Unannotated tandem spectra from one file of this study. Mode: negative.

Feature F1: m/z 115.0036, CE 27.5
over 30%: m/z 71.014
10 to 30%: m/z 115.004

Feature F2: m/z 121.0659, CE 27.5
over 30%: m/z 121.066
up to 10%: m/z 93.035, 106.042

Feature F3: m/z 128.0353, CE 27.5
over 30%: m/z 128.035
up to 10%: m/z 82.030

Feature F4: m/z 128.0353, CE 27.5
over 30%: m/z 128.035
up to 10%: m/z 82.030

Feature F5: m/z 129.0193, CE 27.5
over 30%: m/z 85.029
up to 10%: m/z 129.019

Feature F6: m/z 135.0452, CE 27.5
over 30%: m/z 135.045
up to 10%: m/z 107.050

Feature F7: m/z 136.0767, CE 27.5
over 30%: m/z 136.077
10 to 30%: m/z 121.053
up to 10%: m/z 108.082

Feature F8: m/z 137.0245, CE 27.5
over 30%: m/z 93.035, 137.025

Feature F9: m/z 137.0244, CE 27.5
over 30%: m/z 93.035, 137.024

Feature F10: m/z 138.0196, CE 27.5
over 30%: m/z 138.020
10 to 30%: m/z 108.022

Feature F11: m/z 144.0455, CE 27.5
over 30%: m/z 144.046

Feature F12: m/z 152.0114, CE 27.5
over 30%: m/z 108.022, 152.011
up to 10%: m/z 137.020

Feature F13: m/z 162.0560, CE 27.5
over 30%: m/z 162.056
up to 10%: m/z 59.014, 133.953

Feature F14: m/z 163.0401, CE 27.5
over 30%: m/z 119.050
10 to 30%: m/z 163.040

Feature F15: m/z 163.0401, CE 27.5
over 30%: m/z 119.050
up to 10%: m/z 163.040

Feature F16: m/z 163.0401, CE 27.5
over 30%: m/z 119.050
10 to 30%: m/z 163.040

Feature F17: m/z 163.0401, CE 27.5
over 30%: m/z 119.050
up to 10%: m/z 163.040

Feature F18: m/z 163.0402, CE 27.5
over 30%: m/z 119.050
10 to 30%: m/z 163.040

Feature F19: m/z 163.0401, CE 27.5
over 30%: m/z 119.050
10 to 30%: m/z 163.040

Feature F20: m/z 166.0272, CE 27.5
over 30%: m/z 151.004
10 to 30%: m/z 123.009
up to 10%: m/z 67.019, 166.027

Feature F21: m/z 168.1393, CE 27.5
over 30%: m/z 58.030
10 to 30%: m/z 168.139

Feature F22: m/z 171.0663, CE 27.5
over 30%: m/z 127.076
10 to 30%: m/z 171.066

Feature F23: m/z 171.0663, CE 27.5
over 30%: m/z 127.076
10 to 30%: m/z 171.066

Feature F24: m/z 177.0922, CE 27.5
over 30%: m/z 177.092
up to 10%: m/z 162.032

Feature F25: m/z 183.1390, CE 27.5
over 30%: m/z 183.139
up to 10%: m/z 108.858, 112.985

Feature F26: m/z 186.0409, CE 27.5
over 30%: m/z 142.051, 186.041
up to 10%: m/z 125.097

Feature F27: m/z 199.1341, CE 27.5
over 30%: m/z 199.134
up to 10%: m/z 155.144, 181.123

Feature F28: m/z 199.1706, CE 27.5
over 30%: m/z 199.171
up to 10%: m/z 199.135

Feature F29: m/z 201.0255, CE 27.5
over 30%: m/z 59.014
10 to 30%: m/z 201.026
up to 10%: m/z 157.036, 159.015

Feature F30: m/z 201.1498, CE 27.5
over 30%: m/z 201.150
up to 10%: m/z 155.144, 183.139

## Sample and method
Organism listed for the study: Coptis chinensis
Mass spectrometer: Q Exactive
Project: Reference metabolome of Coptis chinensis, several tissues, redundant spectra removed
